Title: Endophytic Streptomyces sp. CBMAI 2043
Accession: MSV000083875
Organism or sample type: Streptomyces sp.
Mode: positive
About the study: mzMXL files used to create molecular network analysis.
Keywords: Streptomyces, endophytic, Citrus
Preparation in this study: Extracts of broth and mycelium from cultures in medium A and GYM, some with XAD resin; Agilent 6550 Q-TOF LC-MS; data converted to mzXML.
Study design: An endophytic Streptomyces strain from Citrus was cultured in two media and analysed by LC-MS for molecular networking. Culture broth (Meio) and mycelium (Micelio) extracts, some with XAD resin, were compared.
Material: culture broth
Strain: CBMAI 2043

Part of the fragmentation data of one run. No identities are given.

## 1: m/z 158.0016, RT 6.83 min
60.9551 13
60.9844 27
63.0051 21
70.0276 16
72.0816 16
72.9851 13
84.9595 75
102.0134 100
106.9919 13
121.0519 62

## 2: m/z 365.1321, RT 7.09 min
83.0214 12
84.9591 11
127.0142 17
183.0769 9
220.0992 11
238.8391 21
289.9323 15
305.0807 9
310.9044 10
365.1373 100

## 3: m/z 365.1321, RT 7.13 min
57.0688 7
155.0464 17
163.0761 5
182.1625 8
203.0514 7
208.9207 8
226.8755 12
228.9224 7
248.9006 5
365.1354 100

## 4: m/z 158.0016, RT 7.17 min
56.9424 91
60.9871 47
72.0808 39
72.9877 39
84.9604 100
94.0408 50
102.0136 67
103.0075 70
121.0490 98
128.9624 64

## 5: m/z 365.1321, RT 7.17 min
74.0945 7
118.0862 19
163.0756 13
203.0558 7
240.0319 25
243.0979 8
244.1016 26
279.9433 14
282.8599 7
365.1351 100

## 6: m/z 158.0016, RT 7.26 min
61.0464 16
72.9875 18
78.9980 10
84.9596 52
102.0138 100
103.0568 16
106.0728 40
120.0235 90
121.0513 94
129.0648 14

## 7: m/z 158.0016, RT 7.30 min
56.9423 32
72.9343 18
72.9874 21
76.9340 21
84.9592 69
98.9819 21
102.0127 46
120.0237 19
121.0510 100
138.0311 19

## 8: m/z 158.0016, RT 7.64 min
60.9574 26
72.0809 10
84.9592 30
88.9822 27
94.0384 15
98.9815 9
113.9686 9
120.0230 47
121.0501 100
143.1007 24

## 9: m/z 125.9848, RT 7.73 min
53.0365 26
57.0728 5
58.0648 24
84.9594 100
85.0495 28
85.9626 17
86.0975 5
88.0744 24
111.9683 24
120.9685 57

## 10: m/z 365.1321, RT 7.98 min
127.0117 5
127.1092 5
155.0479 5
163.0758 6
226.8740 5
245.8775 10
245.9263 8
307.8885 5
328.1482 17
365.1352 100

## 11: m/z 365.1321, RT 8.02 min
125.0978 9
127.0147 9
143.9867 7
163.0770 9
204.9109 12
243.0969 17
309.1150 8
325.2126 7
349.2853 8
365.1361 100

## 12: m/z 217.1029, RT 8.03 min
54.9362 32
77.0418 40
97.9901 58
109.1022 48
116.9755 51
124.9678 69
130.0085 90
170.1068 41
191.1095 49
217.1024 100

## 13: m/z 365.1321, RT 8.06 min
57.0324 11
74.0933 8
83.0834 7
98.9848 19
168.8988 13
203.1784 8
232.0764 7
243.0997 17
248.9286 8
365.1354 100

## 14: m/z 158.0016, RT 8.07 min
56.9426 23
58.0642 27
84.9591 17
100.9305 16
102.0134 40
119.0862 16
120.0203 34
121.0504 100
131.0472 15
146.0701 17

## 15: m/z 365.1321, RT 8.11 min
74.0962 19
80.0274 5
125.0947 10
236.8503 9
236.8614 9
239.0260 9
243.0989 26
280.8690 7
309.8810 7
365.1353 100

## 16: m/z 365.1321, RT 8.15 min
76.0748 8
107.0488 17
127.0149 6
169.0446 9
183.1410 12
185.0436 7
201.9053 6
203.0507 13
243.0972 15
365.1339 100

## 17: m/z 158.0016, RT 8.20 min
63.0009 12
64.9807 14
84.9597 35
89.0373 15
91.0546 23
97.9692 18
102.0131 100
115.0532 18
121.0508 88
144.0945 18

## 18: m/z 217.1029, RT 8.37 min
96.9626 72
97.0647 41
104.0302 41
122.1038 34
130.0282 38
161.0954 64
190.1360 59
205.1237 50
214.0923 35
217.1047 100

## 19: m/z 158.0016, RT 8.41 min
56.9432 26
56.9641 43
64.9752 22
81.0667 16
84.9591 20
97.9694 15
102.0132 43
118.9428 21
121.0525 100
129.0668 18

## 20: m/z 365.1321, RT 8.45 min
165.0907 4
185.1126 16
243.0978 5
243.8980 4
266.8836 6
267.8988 10
272.8916 5
304.9179 6
325.1940 4
365.1357 100

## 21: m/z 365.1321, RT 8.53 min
155.0468 21
232.9146 8
244.8827 13
249.9981 9
273.0744 6
280.8595 9
280.9562 6
284.8950 14
323.3281 12
365.1355 100

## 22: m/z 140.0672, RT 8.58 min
56.9645 46
58.9606 8
60.9864 91
80.9732 31
88.9930 10
96.0430 10
96.0786 10
98.9845 100
102.0135 51
140.0670 6

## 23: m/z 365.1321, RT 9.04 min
74.0960 23
86.0587 10
215.9021 15
237.1381 8
243.1018 21
285.1437 18
286.1950 13
306.0236 14
350.2432 10
365.1367 100

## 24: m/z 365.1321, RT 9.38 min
71.0835 16
74.0967 9
91.1053 10
185.0420 12
243.0942 10
244.1042 13
266.8836 8
301.0491 20
303.9228 10
365.1358 100

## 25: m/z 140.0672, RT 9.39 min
56.9641 56
60.9863 68
70.0122 13
78.9968 11
80.9732 31
88.9919 11
96.0776 15
98.9844 100
102.0133 15
140.0688 7

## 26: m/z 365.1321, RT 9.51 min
74.0962 13
127.0149 19
155.0467 39
156.0423 20
195.0387 18
230.9367 8
231.0562 10
243.0998 10
321.1234 12
365.1352 100

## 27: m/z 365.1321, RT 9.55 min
74.0962 6
75.0543 5
155.0462 10
217.9026 5
235.9630 6
243.0942 11
310.8070 5
319.9113 14
323.9118 8
365.1357 100

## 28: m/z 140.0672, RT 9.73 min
56.9640 47
60.9860 65
61.0062 12
70.0123 22
79.0179 24
80.9736 31
88.0227 9
96.0773 25
98.9843 100
102.0139 25

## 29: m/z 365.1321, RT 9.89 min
105.0344 7
155.0461 10
190.9472 7
198.1940 8
221.8959 8
239.0218 6
243.1032 9
264.0620 6
347.1703 12
365.1359 100

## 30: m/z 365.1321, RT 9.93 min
50.0196 8
85.0994 8
127.0149 6
211.9434 9
215.0599 12
241.0292 8
292.9792 19
299.1151 8
347.1644 15
365.1374 100

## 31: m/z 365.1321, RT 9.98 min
99.0785 13
121.0748 9
133.0851 8
170.8652 9
197.8971 7
239.0260 19
241.0128 13
243.0996 10
283.0207 13
365.1352 100

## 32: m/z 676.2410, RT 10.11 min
121.0482 4
209.9853 3
367.1454 3
428.1162 3
429.7198 2
444.8260 4
446.1323 4
461.7970 3
517.7801 2
676.2479 100

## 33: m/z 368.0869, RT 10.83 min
89.0609 33
95.0838 22
257.0203 23
283.0758 85
309.0968 23
311.0897 51
324.3228 31
327.0650 100
328.0674 22
328.1489 29

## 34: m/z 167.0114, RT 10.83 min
59.0481 11
84.9595 100
88.9815 49
96.0499 9
98.9846 14
110.0090 29
126.9719 38
130.1582 52
131.9270 15
152.0690 13

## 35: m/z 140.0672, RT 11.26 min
56.9641 40
60.9858 53
61.0064 12
70.0125 18
80.9739 24
96.0768 12
98.9849 100
100.1125 18
102.0130 22
140.0685 13

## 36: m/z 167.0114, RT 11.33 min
84.0121 8
84.9593 100
85.9629 9
86.0184 14
88.9790 7
93.0686 7
118.0662 17
127.0379 6
128.0194 7
137.1099 9

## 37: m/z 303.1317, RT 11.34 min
57.0701 4
79.0533 9
134.0599 14
152.0707 100
153.0724 8
167.0786 4
183.8822 6
189.1645 8
241.1263 5
285.1254 4

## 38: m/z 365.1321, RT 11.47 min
74.0960 5
197.8963 4
200.8833 11
270.0385 6
281.0773 8
305.1731 9
331.0866 7
332.0920 5
349.0930 13
365.1354 100

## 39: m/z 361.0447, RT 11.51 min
71.0848 9
236.8503 8
280.0981 31
299.0690 24
303.0919 100
304.0961 31
315.0407 26
317.0473 9
321.1041 51
322.1075 12

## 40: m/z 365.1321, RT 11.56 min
83.0863 48
85.0993 13
198.1937 14
227.0529 13
301.0311 14
306.0750 33
324.0527 27
324.3592 16
331.0839 36
365.1375 100

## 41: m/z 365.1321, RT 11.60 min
84.9593 9
185.1123 8
221.0364 8
238.8603 9
265.9051 9
267.9007 11
317.1522 9
323.0385 12
347.1741 14
365.1361 100

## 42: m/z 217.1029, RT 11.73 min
69.0350 22
96.9624 44
97.9693 23
101.9469 26
107.0848 26
123.0798 20
130.0078 25
136.0771 67
205.1197 19
217.1065 100

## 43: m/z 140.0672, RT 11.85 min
56.9641 43
60.9864 50
61.0065 22
80.9733 34
88.0213 9
88.9920 10
96.0773 15
97.0787 8
98.9846 100
102.0132 17

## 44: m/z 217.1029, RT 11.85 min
69.0703 23
91.0516 12
96.9622 19
119.0824 14
133.0493 17
150.0770 100
151.0757 33
159.1158 12
161.0953 22
217.1058 41

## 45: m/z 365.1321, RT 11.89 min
57.0676 10
89.0578 15
203.0557 9
205.0697 13
220.9786 8
243.0996 16
266.8835 13
281.1067 8
325.0748 10
365.1367 100

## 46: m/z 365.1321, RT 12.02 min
86.9073 8
95.0861 7
122.0203 7
244.1083 4
299.1147 7
320.1450 7
327.1165 22
328.1106 6
344.9761 6
365.1354 100

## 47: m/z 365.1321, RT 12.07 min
74.0962 22
127.0137 6
145.0172 5
155.0462 8
197.8971 3
243.1013 4
261.9985 7
284.8922 4
313.1385 6
365.1349 100

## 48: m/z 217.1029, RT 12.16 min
55.0541 55
73.0297 89
93.0711 57
96.9614 70
124.9662 59
135.9031 56
138.9699 57
141.1009 100
148.0170 94
172.0418 65

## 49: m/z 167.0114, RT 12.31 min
78.9979 23
84.9593 100
85.9432 14
86.0175 31
88.9822 34
96.0796 16
109.9647 16
111.0427 34
130.0083 12
150.1062 11

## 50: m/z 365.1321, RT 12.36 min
74.0961 10
236.1271 13
239.0312 3
243.0993 11
260.0773 4
262.9954 5
284.8949 6
288.7802 6
331.1003 5
365.1349 100

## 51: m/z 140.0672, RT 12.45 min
56.9640 32
60.9868 59
61.0064 13
70.0123 8
78.9971 7
79.0189 12
80.9729 10
84.9590 8
98.9846 100
102.0128 20

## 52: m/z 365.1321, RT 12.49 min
139.0726 9
240.0265 21
249.0205 10
281.1098 8
284.9388 9
290.9629 12
299.1167 12
324.3085 8
327.1187 14
365.1355 100

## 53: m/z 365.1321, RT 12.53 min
75.0992 13
173.9653 9
203.1446 8
227.8765 9
243.0942 9
293.0421 14
298.1419 9
325.1813 20
327.1098 29
365.1346 100

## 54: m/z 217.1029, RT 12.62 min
55.9335 76
96.9617 40
97.9898 24
113.9632 41
124.9661 26
159.1185 33
176.0282 43
191.1095 23
205.1228 27
217.1056 100

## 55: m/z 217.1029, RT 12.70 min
86.0170 40
94.0644 50
96.9592 40
114.9723 100
130.0085 72
137.0986 39
158.0695 35
168.0624 62
205.1253 56
217.1060 67

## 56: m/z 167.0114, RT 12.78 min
67.9339 16
80.0555 11
81.0324 16
84.9591 100
87.9553 12
88.9807 31
98.9846 15
123.0033 16
128.0261 23
130.0088 12

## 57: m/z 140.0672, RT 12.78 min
56.9640 24
60.9867 32
61.0059 7
70.0129 15
79.0190 7
80.9735 25
96.0783 11
98.9844 100
100.1126 5
102.0133 23

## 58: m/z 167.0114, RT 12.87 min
66.0186 9
84.9600 100
93.0579 7
98.9847 12
110.9576 16
126.9679 6
128.0257 16
130.0084 13
149.0745 8
162.9258 7

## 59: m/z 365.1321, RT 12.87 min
98.1031 10
106.0882 10
155.0851 8
157.0844 9
205.1398 9
266.1028 12
325.1246 16
327.2283 11
350.2038 12
365.1351 100

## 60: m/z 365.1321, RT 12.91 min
55.0541 9
109.0215 13
127.0147 7
243.1023 20
253.9980 8
262.9153 7
281.0079 8
293.2085 6
331.1103 9
365.1371 100

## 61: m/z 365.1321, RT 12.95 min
101.0602 19
140.9731 7
171.0415 9
180.0911 7
243.0995 7
245.8614 7
276.1033 7
325.0685 10
351.1360 12
365.1365 100

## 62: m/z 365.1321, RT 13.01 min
75.1011 5
127.0150 6
183.0769 6
233.9379 9
243.1002 6
255.0844 6
279.9486 6
283.0748 19
301.0789 6
365.1350 100

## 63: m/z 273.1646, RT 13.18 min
99.9877 7
133.1037 8
142.0768 5
146.0998 7
193.9057 11
193.9298 8
208.9546 6
235.0943 6
235.1718 10
273.1676 100

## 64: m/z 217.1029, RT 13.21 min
96.9652 20
107.0849 28
114.9698 14
120.0462 20
123.0770 30
135.9032 17
148.0173 31
163.1113 23
201.1051 17
217.1053 100

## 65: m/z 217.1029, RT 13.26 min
61.0275 24
96.9612 40
122.0692 34
124.9667 29
134.9538 28
137.9621 30
138.9644 31
178.0651 22
178.1297 18
217.1055 100

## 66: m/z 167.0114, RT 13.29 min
78.9979 9
84.9594 100
88.9820 23
98.9846 16
105.0730 13
109.9620 13
112.0823 9
125.0706 7
128.0258 18
131.0866 9

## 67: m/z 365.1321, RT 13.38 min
73.0735 11
95.0865 7
139.0076 7
169.0877 6
177.0524 5
243.0998 7
321.1178 11
322.0781 9
324.3588 5
365.1349 100

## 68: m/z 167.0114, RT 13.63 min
78.9999 6
84.9595 100
88.9822 25
98.9847 13
109.0788 7
121.1013 9
123.0945 6
125.0705 8
128.0259 21
135.0141 11

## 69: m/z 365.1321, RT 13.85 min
77.0407 14
114.9173 12
140.0650 11
160.0662 13
163.0735 13
197.1919 8
239.0314 10
243.1049 8
291.1280 8
365.1371 100

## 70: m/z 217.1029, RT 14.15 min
95.0691 36
96.9610 73
124.9666 100
135.1160 43
145.1032 36
147.0441 25
176.1146 47
188.1067 31
205.1245 25
217.1032 63

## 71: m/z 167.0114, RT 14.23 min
60.9842 9
69.0350 8
78.9965 17
84.9367 11
84.9593 98
86.0201 15
86.0967 8
88.9811 22
92.0469 15
128.0262 100

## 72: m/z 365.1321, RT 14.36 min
133.0858 6
189.1648 6
195.0318 5
236.9831 10
244.8813 5
261.0935 11
279.1395 6
312.1551 6
327.2284 5
365.1358 100

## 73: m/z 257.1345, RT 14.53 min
111.0436 22
136.9772 28
140.0705 40
161.1307 32
174.1341 18
202.0912 6
203.0957 32
244.1373 7
245.1405 100
257.1380 83

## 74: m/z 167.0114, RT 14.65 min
67.9341 16
78.9979 11
84.9599 100
88.9297 10
88.9818 16
89.0721 18
92.0501 15
98.9832 14
109.9620 8
128.0266 13

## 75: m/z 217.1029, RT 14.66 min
53.9367 19
120.0923 12
130.1741 9
135.1144 10
138.9629 11
159.0793 9
166.0291 8
172.1321 9
191.1095 8
217.1051 100

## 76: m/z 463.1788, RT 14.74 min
71.9840 4
90.9757 5
170.9151 4
193.9918 6
290.9872 4
318.9617 5
349.9392 11
364.9833 4
365.0425 4
463.1837 100

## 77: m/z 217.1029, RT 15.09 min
90.9754 12
91.9778 14
124.9665 51
125.0905 13
130.0085 30
131.0029 13
138.9626 17
143.0839 32
191.0814 24
217.1042 100

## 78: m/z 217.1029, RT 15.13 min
96.9354 14
96.9604 100
145.1003 13
149.0914 29
164.1081 14
167.0192 24
176.0136 18
177.0899 14
191.1094 26
217.1065 87

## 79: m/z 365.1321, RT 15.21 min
57.0680 13
149.1338 8
162.0098 7
239.9992 14
240.9267 12
249.1351 9
283.0573 10
323.2365 11
326.1226 7
365.1361 100

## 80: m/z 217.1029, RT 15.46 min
96.9354 11
96.9611 67
110.0671 13
121.0519 19
124.9664 31
135.9235 12
159.0831 14
163.1166 21
199.1479 19
217.1037 100

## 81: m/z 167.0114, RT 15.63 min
74.0975 17
84.9600 100
88.9821 38
92.0485 37
98.9846 53
104.9073 17
127.0156 12
127.0394 14
128.0257 91
130.0212 38

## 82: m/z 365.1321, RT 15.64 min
163.0757 11
185.0932 15
238.9135 11
243.0997 10
254.0860 8
263.1466 9
277.1388 8
326.0446 10
349.2340 15
365.1346 100

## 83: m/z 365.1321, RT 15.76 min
55.0519 9
95.0489 9
156.0464 10
181.0485 14
195.0385 10
202.8006 10
226.8703 32
243.0995 19
278.1413 12
365.1360 100

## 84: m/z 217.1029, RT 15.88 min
55.9348 8
58.0642 15
86.0200 28
96.9601 9
134.9608 20
143.0723 18
146.0976 22
163.0759 15
203.1443 7
217.1044 100

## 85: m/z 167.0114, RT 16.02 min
56.9632 8
78.9974 6
81.0677 20
84.9593 100
88.9819 16
92.0485 34
93.0578 6
93.0699 6
128.0258 71
151.1214 7

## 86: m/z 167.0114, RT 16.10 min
56.9632 11
78.9979 12
84.9591 100
88.9816 12
92.0469 30
98.9844 40
128.0260 81
128.1044 17
129.0292 12
130.0273 16

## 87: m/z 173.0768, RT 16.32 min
70.0642 48
75.0274 44
86.0586 62
87.0460 46
89.0201 24
92.0370 45
92.9647 100
116.9757 28
130.0677 32
132.9058 36

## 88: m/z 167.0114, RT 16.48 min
57.0334 6
57.0687 8
84.9594 57
88.9821 5
92.0487 39
93.0576 14
109.9625 4
127.0349 9
128.0261 100
130.1587 5

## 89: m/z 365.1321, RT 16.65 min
70.0642 8
145.0255 9
163.0009 9
212.9257 7
243.0995 12
251.2401 8
281.1050 14
324.1965 26
324.3218 10
365.1353 100

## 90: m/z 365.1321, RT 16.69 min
74.0993 6
140.0690 4
153.0886 8
226.8709 16
238.8977 6
239.0313 4
243.0940 4
307.1490 7
324.1902 7
365.1364 100

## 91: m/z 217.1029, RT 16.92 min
54.9361 11
81.0707 18
122.9686 13
124.9661 11
145.0999 11
149.1083 14
163.0746 20
165.0903 14
205.1215 15
217.1054 100

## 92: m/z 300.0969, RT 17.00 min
57.0676 24
98.9840 100
121.0506 72
125.0592 45
127.1105 37
201.8849 42
205.1692 21
208.0510 21
218.9345 34
286.0380 34

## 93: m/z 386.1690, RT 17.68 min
75.0253 100
89.0604 37
102.0723 27
103.0571 12
141.0936 9
251.1030 14
305.1107 12
318.2242 19
345.2749 26
349.3438 10

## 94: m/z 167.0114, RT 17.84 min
84.9592 10
87.0474 3
92.0493 21
93.0574 11
98.9847 5
128.0258 100
129.0289 4
130.0236 14

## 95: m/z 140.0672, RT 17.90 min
56.9642 48
60.9850 15
61.0061 11
68.0487 4
70.0121 11
80.9736 21
96.0796 7
98.9847 100
100.1119 20
102.0141 7

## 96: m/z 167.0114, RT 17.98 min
65.0370 9
83.0484 6
84.9603 13
88.9818 8
92.0498 85
93.0557 16
98.9854 6
128.0264 100
129.0292 18
130.0237 15

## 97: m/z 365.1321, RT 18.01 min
59.0483 10
74.0961 9
109.0620 11
163.0194 16
243.0992 7
245.0663 9
249.1461 7
266.8845 13
349.1114 6
365.1347 100

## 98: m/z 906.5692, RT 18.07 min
216.8985 1
221.1857 1
296.8533 1
355.0713 2
395.2044 2
645.3265 1
660.8284 1
700.1123 1
901.6884 1
906.5794 100

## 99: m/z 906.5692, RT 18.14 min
102.1259 3
430.0872 1
431.0818 1
644.8168 1
661.1567 1
804.1114 1
888.5744 1
901.7190 1
902.2069 1
906.5773 100

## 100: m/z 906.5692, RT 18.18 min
102.1285 1
277.9222 2
581.3734 1
647.8792 1
667.8044 2
732.4804 1
779.1639 1
779.6757 2
879.6021 1
906.5792 100

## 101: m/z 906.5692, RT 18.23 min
102.1285 2
462.0191 1
584.8873 1
591.6699 1
716.1720 1
723.6287 1
765.0672 2
807.9952 1
902.1870 1
906.5759 100

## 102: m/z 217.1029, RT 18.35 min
96.9608 52
107.0852 15
114.9691 19
124.9631 12
125.0936 19
137.9869 25
164.0395 18
175.0753 14
204.1469 18
217.1053 100

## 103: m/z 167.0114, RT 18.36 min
65.0377 7
66.0411 4
84.9594 5
92.0494 38
93.0569 11
98.9842 4
128.0261 100
129.0306 4
130.0243 18

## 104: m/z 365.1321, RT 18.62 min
114.0922 14
203.0553 13
235.0452 20
244.1030 21
263.0958 23
264.0729 15
280.0701 14
325.0807 20
326.0915 30
365.1370 100

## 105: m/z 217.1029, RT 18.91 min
84.0791 28
92.9010 16
96.9625 14
130.0084 16
162.1268 15
163.0752 27
191.1077 12
203.1449 28
204.1463 14
217.1042 100

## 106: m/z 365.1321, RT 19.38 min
74.0962 14
87.0783 8
144.9966 5
155.0895 6
239.0317 8
243.0999 9
265.0819 4
282.1164 5
283.1271 6
365.1353 100

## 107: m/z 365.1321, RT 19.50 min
87.0427 13
229.0138 8
233.1149 8
243.1031 6
263.0740 10
276.1636 8
289.1020 8
290.1068 9
302.9485 9
365.1350 100

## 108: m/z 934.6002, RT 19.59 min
589.0084 1
659.1064 2
668.7365 1
689.9611 3
696.1940 1
740.9057 1
762.1077 2
783.8996 1
897.1581 2
934.6085 100

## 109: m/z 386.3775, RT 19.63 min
75.0260 33
85.1025 4
88.0580 7
102.0726 4
104.0527 17
109.0649 4
120.0832 17
133.0884 4
235.1712 4
386.3810 100

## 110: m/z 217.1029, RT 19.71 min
69.0666 11
96.9602 50
97.1022 27
116.1014 9
131.0471 11
145.1004 10
175.1121 11
191.1049 13
205.1247 10
217.1054 100

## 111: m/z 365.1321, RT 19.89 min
100.1154 9
101.0644 8
127.0190 8
166.0869 9
243.0995 18
262.9893 14
279.0187 10
325.0996 12
325.2684 18
365.1352 100

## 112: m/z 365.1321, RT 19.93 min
100.1110 11
101.0589 11
121.0976 6
127.0148 6
146.1140 12
239.0301 10
269.2150 6
284.8948 10
347.1638 12
365.1346 100

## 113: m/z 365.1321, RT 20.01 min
62.9817 6
74.0940 7
203.0471 5
239.0242 10
243.0995 4
263.1285 20
279.0298 6
313.1758 8
327.2221 5
365.1357 100

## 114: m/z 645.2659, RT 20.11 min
69.0321 3
71.0463 2
315.1570 4
343.1431 4
365.1406 2
557.2241 5
558.2215 4
567.2019 2
627.2267 4
645.2728 100

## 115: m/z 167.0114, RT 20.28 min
65.0372 7
92.0495 46
93.0576 12
128.0262 100
129.0292 5
130.0233 15

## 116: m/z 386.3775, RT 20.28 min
75.0266 34
89.0604 5
95.0846 3
120.0839 5
122.0626 6
165.0531 3
305.0437 3
341.1742 2
347.1849 2
386.3805 100

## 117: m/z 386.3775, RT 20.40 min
75.0262 55
81.0667 3
102.0733 3
104.0526 4
106.0679 5
116.0875 9
120.0847 6
128.0962 5
133.0862 4
386.3809 100

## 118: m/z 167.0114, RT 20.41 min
65.0376 10
84.9608 4
88.9818 5
92.0497 69
93.0575 16
98.9847 4
128.0262 100
129.0292 10
130.0233 20
